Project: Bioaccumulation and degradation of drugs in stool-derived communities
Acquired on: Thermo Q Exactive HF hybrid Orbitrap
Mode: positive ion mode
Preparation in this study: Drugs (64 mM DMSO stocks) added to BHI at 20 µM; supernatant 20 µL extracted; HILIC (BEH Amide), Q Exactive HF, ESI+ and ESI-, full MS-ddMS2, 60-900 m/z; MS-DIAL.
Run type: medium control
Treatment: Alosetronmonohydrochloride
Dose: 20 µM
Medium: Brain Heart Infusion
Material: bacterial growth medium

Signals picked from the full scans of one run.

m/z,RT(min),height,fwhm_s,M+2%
210.1285,2.29,4.1e6,2,-
146.0601,2.29,3.8e6,2,-
91.0546,2.29,3.8e6,2,-
144.0809,2.29,2.4e6,2,-
165.4887,2.29,2.1e6,1,-
206.0945,2.29,2.0e6,2,-
132.0809,2.29,1.7e6,2,-
77.0394,2.29,1.4e6,2,-
207.1129,2.29,1.1e6,2,-
523.0547,2.29,1.1e6,2,-
354.9418,2.29,1.0e6,2,-
93.0702,2.29,1.0e6,2,-
167.0581,2.29,7.5e5,2,-
105.0702,2.29,5.3e5,2,-
282.0486,2.29,3.5e6,3,-
130.0651,2.29,3.5e6,2,-
484.0438,2.29,3.4e6,1,-
457.1964,2.29,2.9e6,2,-
553.3344,2.29,2.3e6,6,-
315.1816,2.29,2.0e6,1,-
145.1083,2.29,1.7e6,2,-
190.0862,2.29,1.6e6,2,-
332.2181,2.29,1.6e6,8,-
315.9306,2.29,1.5e6,2,-
353.1375,2.29,1.4e6,2,-
114.8930,2.29,1.3e6,3,-
602.3653,2.29,1.0e6,3,-
240.1455,2.29,1.0e6,2,-
607.1686,2.29,1.0e6,2,-
537.1547,2.29,9.7e5,1,-
119.0732,2.29,8.8e5,2,-
317.9280,2.29,8.4e5,2,-
60.4991,2.29,7.9e5,2,-
112.8959,2.30,3.5e6,3,-
528.9944,2.30,2.2e6,2,-
244.0927,2.30,1.7e6,2,-
437.2160,2.30,1.6e6,7,-
545.1175,2.30,1.4e6,2,-
447.0311,2.30,1.4e6,2,-
112.0507,2.30,1.2e6,3,-
325.9594,2.31,4.6e6,2,-
409.9208,2.31,3.7e6,2,-
206.8859,2.31,3.6e6,2,-
124.9227,2.31,2.3e6,2,-
404.1348,2.31,2.0e6,3,-
471.2007,2.31,2.0e6,2,-
100.0760,2.31,1.4e6,6,-
331.1166,2.31,1.3e6,2,-
117.1023,2.31,1.3e6,3,-
146.1651,2.31,1.1e6,3,-
433.2445,2.31,2.9e6,3,-
411.0483,2.31,2.2e6,2,-
293.9731,2.31,1.7e6,2,-
292.8452,2.31,1.6e6,2,-
465.1746,2.31,1.6e6,2,-
114.0915,2.31,1.4e6,4,-
302.1499,2.31,1.4e6,3,-
249.1269,2.31,1.2e6,2,-
201.0887,2.31,1.1e6,5,-
403.1485,2.31,8.3e5,2,-
488.0966,2.31,8.3e5,2,-
79.9901,2.31,7.9e5,3,-
377.0641,2.32,4.5e6,2,-
252.0455,2.32,2.6e6,3,-
132.5281,2.32,2.1e6,2,-
173.1286,2.32,2.0e6,3,-
131.6777,2.32,1.9e6,2,-
377.9343,2.32,1.5e6,2,-
461.0254,2.32,1.3e6,2,-
301.0950,2.32,1.3e6,5,-
280.8184,2.32,7.8e5,2,-
543.8588,2.32,7.1e5,2,-
265.1117,2.33,3.0e6,3,-
427.2187,2.33,2.1e6,3,-
459.8976,2.33,1.9e6,2,-
345.1844,2.33,1.8e6,2,-
294.2276,2.33,8.3e5,2,-
75.0322,2.33,6.4e5,2,-
441.2345,2.33,5.9e5,3,-
524.3080,2.33,2.0e6,3,-
195.1605,2.33,1.8e6,3,-
431.2321,2.33,1.4e6,3,-
305.0664,2.33,1.2e6,3,-
391.2078,2.33,8.1e5,3,-
442.2654,2.33,5.9e5,3,-
587.3188,2.33,5.7e5,4,-
489.2710,2.33,3.8e5,4,-
242.1611,2.34,1.6e6,4,-
227.1521,2.34,1.2e6,2,-
728.4077,2.34,9.1e5,3,-
548.3072,2.34,7.3e5,3,-
469.1882,2.34,6.4e5,5,-
687.3816,2.34,3.6e5,2,-
334.1791,2.35,8.7e5,2,-
607.3813,2.35,6.4e5,2,-
656.2147,2.35,5.2e5,2,-
203.2231,2.35,3.8e6,3,-
295.1652,2.35,2.8e6,3,-
196.0968,2.35,2.0e6,2,-
300.0416,2.35,1.7e6,3,-
